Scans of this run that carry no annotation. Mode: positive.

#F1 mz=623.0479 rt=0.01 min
289.9435  50
290.9271  42
331.9535  70
351.9602  64
393.9700  189
413.9756  133
415.9733  151
455.9915  160
457.9821  61
475.9925  213
477.9899  330
540.0061  999
541.0068  99
558.0154  341

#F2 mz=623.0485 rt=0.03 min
331.9539  60
351.9603  69
393.9709  160
413.9755  102
415.9730  157
455.9878  154
457.9840  72
475.9922  181
477.9897  332
478.9958  42
540.0062  999
541.0076  118
558.0158  327

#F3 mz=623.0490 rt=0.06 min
125.9907  53
289.9445  63
331.9528  71
351.9602  62
393.9707  211
395.9670  49
413.9748  91
415.9723  136
455.9893  151
457.9817  41
475.9927  172
477.9873  379
478.9891  51
540.0066  999
541.0062  114
558.0175  291

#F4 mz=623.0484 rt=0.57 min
125.9917  49
289.9424  67
331.9507  84
351.9621  57
393.9711  176
413.9802  108
415.9714  136
455.9878  217
457.9866  87
475.9939  203
477.9894  388
540.0057  999
541.0112  129
558.0181  302

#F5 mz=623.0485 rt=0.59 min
331.9530  66
353.9557  61
393.9706  197
413.9789  111
415.9731  123
455.9873  138
457.9852  50
475.9956  173
477.9895  370
540.0056  999
541.0096  106
558.0154  334

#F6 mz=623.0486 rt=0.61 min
289.9408  51
331.9543  75
351.9563  62
393.9698  188
413.9766  105
415.9709  101
455.9915  192
457.9875  42
475.9940  175
477.9890  356
540.0075  999
541.0075  95
558.0152  324

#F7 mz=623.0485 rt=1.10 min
289.9445  61
331.9514  83
351.9598  82
353.9564  60
393.9700  168
413.9789  114
415.9733  126
455.9892  178
457.9837  75
475.9941  200
477.9890  338
540.0066  999
541.0105  152
558.0176  360

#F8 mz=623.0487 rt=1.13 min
290.9286  56
331.9547  82
351.9594  80
393.9743  177
395.9672  57
413.9767  126
415.9714  121
455.9871  198
457.9870  53
475.9950  187
477.9895  359
540.0062  999
541.0110  152
558.0178  405

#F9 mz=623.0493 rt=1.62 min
331.9518  73
351.9597  53
373.9636  42
393.9696  163
395.9663  46
413.9754  113
415.9722  136
455.9868  144
457.9835  71
475.9939  183
477.9875  398
540.0065  999
541.0055  102
558.0173  310

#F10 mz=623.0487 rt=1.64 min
125.9914  59
269.9391  47
289.9424  55
331.9534  70
351.9592  49
393.9685  169
413.9757  137
415.9715  83
455.9886  152
475.9928  131
477.9917  366
540.0060  999
541.0087  135
558.0176  308

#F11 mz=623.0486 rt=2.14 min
289.9414  51
291.9379  42
331.9557  94
351.9575  51
353.9574  71
393.9695  157
413.9773  117
415.9687  116
455.9877  207
457.9868  58
475.9939  212
477.9902  283
478.9909  43
540.0055  999
541.0118  124
558.0169  277

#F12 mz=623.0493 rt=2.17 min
289.9418  49
331.9540  82
351.9595  68
393.9695  139
413.9753  111
415.9735  105
455.9877  167
475.9942  184
477.9889  310
478.9867  51
540.0065  999
541.0078  96
558.0168  348
559.0217  46

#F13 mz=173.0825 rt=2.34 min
84.9591  532
110.0079  106
113.9613  77
118.0854  296
123.0789  149
124.0846  73
125.9852  999
130.0058  126
132.0021  424
140.0685  137
141.9574  509
143.9944  175
150.0140  216
157.0840  356
158.0033  444
158.9623  88
159.9667  117
165.0871  74
173.0801  84

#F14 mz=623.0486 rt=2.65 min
269.9380  49
331.9532  85
351.9607  74
353.9566  45
373.9636  45
393.9701  225
413.9767  127
415.9702  137
455.9858  163
457.9842  71
475.9953  265
477.9898  413
540.0052  999
541.0081  117
558.0179  371
559.0195  56

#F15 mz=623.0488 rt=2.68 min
125.9905  55
289.9424  49
331.9544  88
351.9597  62
373.9619  51
393.9711  181
411.9846  44
413.9739  114
415.9738  122
455.9901  152
457.9841  49
475.9915  160
477.9905  337
540.0068  999
541.0089  110
558.0168  306
559.0201  49

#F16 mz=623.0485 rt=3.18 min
289.9439  43
329.9553  43
331.9538  72
351.9583  58
353.9545  46
393.9690  190
413.9776  101
415.9703  86
455.9854  174
457.9841  55
475.9934  181
477.9914  330
540.0062  999
541.0076  127
558.0156  267

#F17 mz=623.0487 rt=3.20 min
125.9911  52
289.9410  50
290.9283  52
331.9538  74
351.9608  59
373.9627  51
393.9708  188
413.9794  124
415.9727  138
455.9866  152
457.9828  79
475.9947  194
477.9899  413
540.0057  999
541.0078  130
558.0184  373

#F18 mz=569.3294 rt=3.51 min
212.0379  999

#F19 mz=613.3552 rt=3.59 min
133.0892  230
139.0034  124
164.9151  145
195.0301  136
239.1018  128
288.9221  226
293.1366  178
309.1646  168
314.9998  112
329.1519  136
344.1235  122
351.9599  130
371.1830  132
399.0834  124
417.0204  114
422.7429  124
477.9883  139
482.8798  112
520.4443  128
540.0045  999
565.1330  114
591.3531  242

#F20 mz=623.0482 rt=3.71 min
269.9371  50
289.9412  52
331.9532  62
351.9597  79
353.9567  54
371.9671  54
393.9710  195
413.9769  165
415.9717  139
455.9876  196
475.9947  223
477.9895  356
540.0068  999
541.0075  138
558.0186  364
559.0248  57

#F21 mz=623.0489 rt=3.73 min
125.9912  40
289.9421  72
331.9536  86
351.9601  75
353.9513  40
393.9709  164
413.9757  83
415.9749  99
455.9874  186
457.9792  74
475.9937  182
477.9904  361
540.0059  999
541.0068  113
558.0161  285

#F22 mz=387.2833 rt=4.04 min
178.1197  362
196.1314  42
205.1301  999
206.1346  132
299.0286  45

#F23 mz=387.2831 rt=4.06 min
178.1199  294
205.1300  999
206.1332  122

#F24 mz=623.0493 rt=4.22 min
125.9906  42
331.9555  59
351.9619  43
393.9704  171
413.9774  112
415.9718  129
455.9901  163
457.9794  62
475.9913  182
477.9905  351
540.0046  999
541.0068  100
558.0172  273

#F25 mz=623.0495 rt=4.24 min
289.9459  51
331.9542  95
351.9598  68
393.9702  159
413.9748  98
415.9730  81
455.9881  128
457.9808  87
475.9903  192
477.9870  352
478.9938  60
540.0068  999
541.0124  83
558.0181  311

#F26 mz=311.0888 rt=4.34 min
65.0387  55
92.0488  538
93.0535  51
108.0438  630
109.0468  47
125.0574  53
127.0500  59
141.0525  137
154.0599  169
155.0664  61
156.0106  287
156.0762  999
157.0790  86
173.0572  127
218.0226  53
230.0791  43
245.1029  62

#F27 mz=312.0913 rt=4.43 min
92.0493  326
108.0432  431
121.0604  44
155.0702  50
156.0103  514
156.0763  999
157.0144  51
173.0571  94
218.0234  121
245.0987  145

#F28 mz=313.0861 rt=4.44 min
92.0490  189
108.0437  361
109.0481  61
123.0425  46
154.0608  58
155.0668  104
156.0102  619
156.0757  999
157.0149  72
157.0776  74
173.0589  79
218.0244  120
245.1024  141
246.1013  43
293.0679  61
311.0810  453

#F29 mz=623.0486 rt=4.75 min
269.9343  47
289.9384  49
291.9406  41
331.9488  71
351.9607  53
393.9743  143
413.9793  65
415.9725  145
455.9889  194
457.9833  49
475.9909  193
477.9890  346
540.0073  999
541.0083  123
558.0173  337

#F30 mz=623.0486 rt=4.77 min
289.9423  46
331.9571  77
333.9496  50
351.9573  83
393.9703  184
413.9776  161
415.9748  94
455.9863  136
457.9806  59
475.9927  232
477.9903  370
540.0062  999
541.0140  95
558.0175  331

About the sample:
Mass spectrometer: maXis
Run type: blank
Study: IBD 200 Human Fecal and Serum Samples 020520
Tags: human, fecal, IBD
